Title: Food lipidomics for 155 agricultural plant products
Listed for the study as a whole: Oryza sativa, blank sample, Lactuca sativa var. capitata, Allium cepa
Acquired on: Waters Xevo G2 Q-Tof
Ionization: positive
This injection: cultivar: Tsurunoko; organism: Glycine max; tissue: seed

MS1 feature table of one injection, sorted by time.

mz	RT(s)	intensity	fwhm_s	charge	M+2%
217.1083	758	5.6e2	4	-	-
420.3164	758	1.4e3	2	-	-
898.7944	758	1.3e3	3	-	-
894.7498	758	1.1e3	2	1	-
872.7633	758	8.7e2	6	-	-
279.1582	759	1.6e3	2	-	-
211.1316	759	1.0e3	4	-	-
260.1513	759	7.0e2	1	-	-
157.0880	759	6.7e2	8	-	-
241.1408	759	5.9e2	2	-	-
188.9570	759	1.4e3	4	-	-
195.1221	759	7.0e2	7	-	-
139.0434	759	6.5e2	4	-	-
171.1513	759	8.3e2	2	-	-
715.5133	759	5.9e2	2	-	-
251.1798	760	1.3e3	3	-	-
193.1428	760	1.3e3	8	-	-
151.0976	760	9.8e2	7	-	-
205.0847	760	6.6e2	7	-	-
251.1944	760	5.8e2	2	-	-
183.0981	760	8.0e2	6	-	-
239.1258	760	7.0e2	3	-	-
413.2707	760	6.9e2	4	-	-
260.1484	760	6.4e2	2	-	-
237.1710	760	5.5e2	1	-	-
876.7947	760	5.4e2	3	-	-
898.7795	761	1.8e3	3	1	-
227.1297	761	1.3e3	10	-	-
902.8130	761	1.1e3	3	-	-
157.0842	761	7.0e2	3	-	-
123.0815	761	6.8e2	10	-	-
449.3568	761	6.5e2	2	-	-
309.2305	761	6.4e2	7	-	-
716.5179	761	5.7e2	2	-	-
428.3807	761	5.5e2	6	-	-
169.0876	761	1.1e3	7	-	-
156.1079	761	1.1e3	2	-	-
251.1900	761	1.3e3	2	-	-
213.1118	761	7.8e2	6	-	-
207.1597	761	1.2e3	2	-	-
225.1116	761	9.8e2	3	-	-
183.1030	761	8.2e2	12	-	-
894.7458	761	6.4e2	3	-	-
399.3437	762	1.1e3	2	-	-
267.1186	762	1.0e3	1	-	-
894.7555	762	6.0e2	3	-	-
115.0766	762	5.6e2	3	-	-
155.1091	762	8.6e2	2	-	-
269.2474	762	6.5e2	5	-	-
690.5047	762	1.5e3	2	-	-
169.0850	762	9.0e2	3	-	-
139.0433	763	1.4e3	1	-	-
392.2847	763	1.8e3	5	-	-
185.1173	763	8.3e2	4	-	-
114.0916	763	7.0e2	2	-	-
193.1251	763	6.2e2	2	-	-
139.0497	763	5.9e2	3	-	-
190.9587	763	1.6e3	7	-	-
156.1138	763	5.7e2	2	-	-
229.1454	763	6.6e2	3	-	-
171.1287	763	6.3e2	3	-	-
227.1270	764	1.2e3	7	-	-
450.3540	764	9.1e2	1	-	-
874.7787	764	6.4e2	2	-	-
207.1608	764	6.2e2	2	-	-
181.1236	764	6.0e2	3	-	-
229.1416	764	6.6e2	2	-	-
129.1016	764	1.1e3	3	-	-
399.3470	764	7.6e2	4	-	-
272.1574	764	6.1e2	2	-	-
267.1233	764	5.7e2	2	-	-
244.1588	764	5.4e2	1	-	-
449.3349	764	8.1e2	3	-	-
279.1587	765	1.4e3	4	-	-
897.7718	765	9.6e2	4	-	-
253.1443	765	5.8e2	4	-	-
872.7574	765	8.6e2	1	-	-
225.1150	765	6.5e2	2	-	-
193.1462	765	8.0e2	4	-	-
188.9646	765	9.5e2	2	-	-
900.8024	765	8.3e2	4	-	-
211.1358	766	1.1e3	6	-	-
255.1539	766	6.4e2	2	-	-
171.1487	766	1.5e3	9	-	-
318.1895	766	7.9e2	2	-	-
716.5155	766	5.5e2	5	-	-
274.1630	766	5.7e2	2	-	-
228.1976	767	1.8e3	8	-	-
139.0509	767	1.1e3	2	-	-
185.1205	767	7.3e2	2	-	-
712.5026	767	6.5e2	2	-	-
130.1575	767	6.0e2	2	-	-
251.1853	767	1.6e3	10	-	-
427.3815	767	7.1e2	2	-	-
207.1606	768	7.1e2	3	-	-
244.1553	768	6.6e2	5	-	-
123.0841	768	6.1e2	3	-	-
217.1079	768	5.7e2	2	-	-
228.1947	768	1.8e3	4	-	-
229.1079	768	6.8e2	1	-	-
872.7568	768	1.2e3	1	-	-
171.1031	768	6.7e2	7	-	-
712.4904	768	6.1e2	2	1	-
123.0809	768	5.5e2	6	-	-
255.1602	768	8.0e2	2	-	-
253.1403	768	6.9e2	3	-	-
139.0472	768	6.3e2	4	-	-
413.2670	768	5.7e2	6	-	-
187.0963	768	5.4e2	1	-	-
183.1015	769	1.4e3	7	-	-
309.2247	769	6.4e2	2	-	-
714.5062	769	1.6e3	16	-	-
279.1580	769	1.4e3	3	-	-
392.2881	769	1.0e3	5	-	-
311.1457	769	7.2e2	4	-	-
167.1060	769	5.6e2	2	-	-
193.1454	769	9.9e2	4	-	-
211.1313	769	9.5e2	3	-	-
691.5040	769	7.2e2	5	-	-
246.1761	769	6.2e2	5	-	-
225.1137	769	9.8e2	2	-	-
157.0858	769	8.1e2	3	-	-
420.3253	769	7.4e2	2	-	-
197.1526	769	5.8e2	5	-	-
874.7798	770	1.0e3	4	-	-
896.7615	770	1.7e3	2	-	-
213.1122	770	1.3e3	6	-	-
155.1065	770	1.3e3	4	-	-
129.1036	770	9.9e2	12	-	-
903.8156	770	7.2e2	3	-	-
269.1404	770	7.1e2	3	-	-
288.1811	770	5.4e2	5	-	-
188.9583	771	1.7e3	11	-	-
253.1833	771	7.3e2	3	-	-
897.7510	771	7.1e2	3	-	-
873.7748	771	6.1e2	4	-	-
894.7544	771	1.3e3	3	1	-
234.0574	771	8.3e2	2	-	-
167.1094	771	5.4e2	6	-	-
279.1624	771	1.2e3	4	-	-
902.8083	771	8.8e2	4	-	-
900.7762	771	8.0e2	2	-	-
211.0970	771	7.2e2	6	-	-
153.0915	771	6.5e2	5	-	-
171.1005	771	6.1e2	3	-	-
197.1162	772	8.8e2	8	-	-
201.1131	772	7.9e2	7	-	-
239.1280	772	7.3e2	6	-	-
872.7752	772	1.3e3	4	-	-
900.8013	772	1.1e3	4	-	-
897.7732	772	8.9e2	3	-	-
899.7895	772	8.7e2	3	-	-
185.1193	772	7.4e2	6	-	-
898.7706	772	1.5e3	5	-	-
188.9610	772	1.5e3	6	-	-
175.1190	772	8.4e2	3	-	-
151.0939	772	7.1e2	2	-	-
155.1160	772	5.7e2	2	-	-
241.1433	772	5.7e2	3	-	-
758.5621	773	7.9e2	2	-	-
139.0722	773	6.6e2	3	-	-
193.1386	773	6.0e2	2	-	-
392.2914	773	5.7e2	3	-	-
149.9320	773	2.1e3	31	-	-
279.1586	773	1.6e3	3	-	-
267.1523	773	8.9e2	3	-	-
155.1122	773	5.7e2	3	-	-
190.9590	774	1.7e3	27	-	-
123.1174	774	5.5e2	2	-	-
691.5037	774	5.4e2	2	-	-
109.0640	774	7.1e2	1	-	-
119.0891	774	6.0e2	3	-	-
171.1519	774	9.5e2	3	-	-
157.0846	774	7.7e2	5	-	-
205.0859	774	6.4e2	4	-	-
223.1341	774	6.2e2	3	-	-
782.5691	774	7.4e2	4	-	-
715.4997	774	6.8e2	3	1	-
279.1670	774	5.6e2	2	-	-
152.0713	774	5.5e2	2	-	-
290.1601	775	6.3e2	2	-	-
225.1511	775	7.4e2	2	-	-
188.9590	775	1.3e3	2	-	-
213.1156	775	6.9e2	3	-	-
213.1506	775	6.8e2	2	-	-
197.1159	775	6.3e2	2	-	-
130.1582	775	5.6e2	7	-	-
195.1421	775	5.5e2	3	-	-
147.9324	776	2.0e3	32	-	-
228.1981	776	1.2e3	3	-	-
255.1607	776	1.1e3	7	-	-
123.0823	776	8.8e2	4	-	-
267.1597	776	7.1e2	4	-	-
139.0494	776	1.2e3	7	-	-
171.1482	776	7.5e2	2	-	-
691.5102	776	6.7e2	4	-	-
244.1548	777	8.2e2	4	-	-
269.1350	777	8.0e2	3	-	-
239.1313	777	6.5e2	2	-	-
193.1427	777	6.8e2	5	-	-
